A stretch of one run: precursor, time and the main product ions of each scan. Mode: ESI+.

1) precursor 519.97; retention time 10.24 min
296.02 9
244.86 40
229.86 17
228.91 11
216.90 8
214.91 8
194.94 11
129.24 10
120.32 11
119.33 11
116.34 18
101.46 14
86.62 15
84.58 10
74.69 10
72.72 43
71.72 12
70.73 100

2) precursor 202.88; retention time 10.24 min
202.88 46
185.95 7
185.91 5
184.93 100
167.00 8
150.17 8
140.15 6
131.23 8
130.23 5
130.20 7
129.23 10
129.22 7
105.40 6
104.42 5
85.06 8
82.59 9
66.73 12
62.74 9

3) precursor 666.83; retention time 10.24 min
586.53 11
559.03 12
558.52 16
497.99 14
477.16 19
245.86 8
244.85 100
228.91 12
198.92 10
196.95 7
171.04 7
126.25 7
120.32 13
116.34 11
86.62 37
84.58 10
72.73 19
70.73 52

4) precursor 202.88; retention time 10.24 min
202.88 48
185.93 29
184.93 100
179.95 9
167.01 9
158.05 9
156.07 10
145.12 9
133.22 13
130.23 10
129.22 13
116.33 11
116.32 15
89.54 16
82.59 11
77.64 15
55.81 15
54.83 9

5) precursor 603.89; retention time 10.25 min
586.53 13
329.14 21
301.99 10
244.87 9
234.89 10
216.90 12
211.88 8
155.09 9
143.20 10
136.20 28
127.28 11
124.32 9
120.32 18
118.34 10
116.34 37
86.62 11
72.73 20
70.73 100

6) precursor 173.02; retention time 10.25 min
173.02 100
172.99 7
156.08 5
144.14 12
132.24 6
132.09 8
131.22 8
128.23 7
107.41 5
92.53 7
91.38 5
89.53 6
88.52 13
78.63 6
77.64 14
68.73 7
65.74 5
50.85 11

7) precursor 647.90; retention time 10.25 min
647.90 9
514.21 5
343.28 12
342.27 48
301.99 11
283.93 6
273.92 5
244.87 5
228.91 7
211.93 6
210.93 48
183.02 29
155.09 36
127.28 45
120.32 9
86.62 19
72.72 6
70.73 100

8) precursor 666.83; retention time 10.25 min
586.53 13
497.99 9
477.16 10
397.70 9
298.00 10
244.87 14
244.85 100
229.86 8
198.92 19
196.95 9
171.04 8
169.07 24
120.32 12
101.46 30
86.62 20
84.58 20
72.73 19
70.73 73

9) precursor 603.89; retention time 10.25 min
586.53 11
330.13 10
329.14 17
244.87 11
234.89 10
228.90 9
216.90 18
211.88 8
183.02 9
171.04 9
155.09 16
136.20 23
127.28 12
120.32 13
86.62 12
84.58 11
72.73 24
70.73 100

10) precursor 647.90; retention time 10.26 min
647.89 14
399.68 9
343.28 18
342.27 72
301.99 11
283.92 9
244.93 6
228.91 12
211.93 6
210.93 77
183.02 51
155.09 59
127.28 50
120.32 19
86.62 23
72.73 10
71.72 6
70.73 100

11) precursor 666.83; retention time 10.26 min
586.54 10
558.51 9
497.99 7
298.00 12
245.86 7
244.85 100
216.90 10
198.92 15
196.95 11
169.07 6
120.32 8
110.39 6
101.46 11
86.62 22
84.58 12
72.73 14
71.72 6
70.73 56

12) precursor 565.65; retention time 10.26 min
344.22 7
243.87 64
234.89 9
228.91 7
226.86 11
210.93 11
198.93 7
183.02 13
169.07 6
147.13 13
136.20 21
130.22 12
120.32 9
118.34 9
86.62 18
72.72 24
70.73 100
56.83 7

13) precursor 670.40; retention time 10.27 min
670.41 67
295.95 13
265.87 9
244.86 17
243.87 9
229.86 28
183.02 23
136.19 10
130.23 12
120.32 12
116.34 13
112.38 10
110.39 10
86.62 47
84.58 12
72.72 19
70.73 100
69.74 11

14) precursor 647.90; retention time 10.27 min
647.90 9
514.21 5
485.78 4
399.68 5
371.44 3
343.28 6
342.27 45
301.99 7
283.93 4
244.93 5
228.91 6
210.93 39
183.02 25
155.09 32
127.28 34
120.32 16
86.62 16
70.73 100

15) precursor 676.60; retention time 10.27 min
476.65 4
475.63 24
474.61 95
376.49 8
244.86 12
216.90 8
198.96 5
196.95 4
194.94 5
171.07 6
169.07 5
126.25 5
120.32 28
98.48 13
86.62 7
72.73 27
71.72 6
70.73 100

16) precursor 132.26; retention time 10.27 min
132.06 4
90.47 7
88.52 22
87.61 6
86.62 100
69.74 16
63.66 5

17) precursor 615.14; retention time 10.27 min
586.54 9
501.02 12
442.69 8
245.86 8
244.86 39
216.91 9
211.88 8
200.93 6
196.95 14
194.94 5
169.07 16
120.32 16
116.34 11
101.46 7
86.62 35
84.58 21
72.72 10
70.73 100

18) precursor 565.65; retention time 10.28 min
424.01 15
243.87 62
234.89 22
229.86 17
225.87 9
217.91 8
183.02 21
167.06 10
162.06 9
147.13 13
136.20 14
130.22 15
126.25 11
120.32 19
118.34 11
86.62 11
72.72 21
70.73 100

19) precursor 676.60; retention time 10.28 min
475.63 24
474.61 74
376.49 5
298.00 6
244.86 25
228.91 5
198.96 8
198.92 7
171.04 7
169.07 5
126.25 4
120.32 36
101.46 5
98.48 6
86.62 11
72.73 24
71.72 5
70.73 100

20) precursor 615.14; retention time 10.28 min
586.53 8
296.02 10
245.86 8
244.86 76
241.90 9
211.88 12
200.93 7
196.95 16
183.02 7
169.07 20
167.06 12
120.32 18
116.34 8
101.46 25
86.62 31
84.58 13
72.73 7
70.73 100

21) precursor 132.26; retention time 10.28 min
132.05 5
119.23 4
91.47 8
91.46 5
89.61 6
89.48 7
86.72 4
86.62 100
74.65 6
69.74 20
63.71 6
57.83 11

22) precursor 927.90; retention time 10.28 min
928.24 15
926.17 13
827.49 15
642.77 13
558.01 12
496.84 14
400.69 12
273.86 38
244.87 16
244.85 100
229.86 15
212.90 12
203.89 13
166.98 15
148.11 14
126.25 22
121.26 18
70.73 34

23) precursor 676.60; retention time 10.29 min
475.63 17
474.61 73
244.86 27
228.91 5
198.96 9
198.92 7
196.95 5
194.94 4
171.07 5
171.04 13
169.07 5
120.32 28
98.48 7
86.62 18
84.58 6
72.73 24
71.72 6
70.73 100

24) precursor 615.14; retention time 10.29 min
586.53 11
296.02 18
245.86 7
244.85 87
216.90 13
196.95 19
194.94 9
169.07 27
167.06 9
136.20 6
120.32 14
116.34 6
110.39 7
101.46 9
98.48 8
86.62 23
84.58 14
70.73 100

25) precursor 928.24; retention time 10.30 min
837.12 20
587.55 20
586.53 24
539.64 18
366.33 20
342.21 24
273.85 30
245.86 24
244.86 100
229.86 63
212.90 32
203.89 28
196.95 18
185.93 23
183.02 24
144.14 18
126.25 29
70.73 61

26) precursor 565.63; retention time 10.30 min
243.87 15
234.89 8
229.86 33
228.91 10
216.90 9
183.02 15
162.06 13
147.13 6
136.20 7
120.32 13
115.37 10
98.52 8
98.48 7
86.62 10
84.58 7
72.73 15
71.72 10
70.73 100

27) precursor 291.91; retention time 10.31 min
291.92 100
273.86 56
263.86 47
232.86 11
198.86 23
174.97 11
161.05 66
160.05 29
146.12 28
132.20 29
128.23 15
120.29 26
119.31 10
113.84 10
98.51 12
86.62 10
57.74 11
55.84 12

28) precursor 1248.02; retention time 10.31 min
1248.02 44
838.15 12
837.13 14
456.36 16
342.21 25
296.02 13
244.87 29
196.95 100
194.94 17
169.07 64
167.06 27
148.11 13
136.20 13
126.25 28
120.32 40
101.46 15
86.62 13
70.73 91

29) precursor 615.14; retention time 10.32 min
586.53 8
426.00 6
395.70 5
296.01 10
245.86 12
244.86 100
241.89 4
216.91 5
196.95 13
194.94 5
169.07 14
120.32 10
116.34 5
101.46 10
86.62 25
84.58 7
72.73 8
70.73 62

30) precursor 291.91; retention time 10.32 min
291.91 74
274.87 16
273.86 67
263.87 27
217.85 28
162.05 16
161.04 69
160.04 64
146.12 23
144.12 24
133.19 24
132.20 100
120.29 52
118.32 25
116.32 27
104.42 20
94.52 15
92.52 35

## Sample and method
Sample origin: Pseudomonas aeruginosa
MS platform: timsTOF Pro
Preparation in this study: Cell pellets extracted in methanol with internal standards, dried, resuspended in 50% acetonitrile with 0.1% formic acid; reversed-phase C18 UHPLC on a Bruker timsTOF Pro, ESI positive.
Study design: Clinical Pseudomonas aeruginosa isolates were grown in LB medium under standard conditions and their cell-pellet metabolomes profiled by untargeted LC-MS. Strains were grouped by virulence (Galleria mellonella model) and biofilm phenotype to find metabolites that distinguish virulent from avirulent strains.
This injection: time: grown to OD600 about 2; extract: methanol; medium: LB medium; strain: isolate MHH16050; method: reversed-phase C18 LC-MS, ESI positive, timsTOF Pro; material: bacterial cell pellet
Study: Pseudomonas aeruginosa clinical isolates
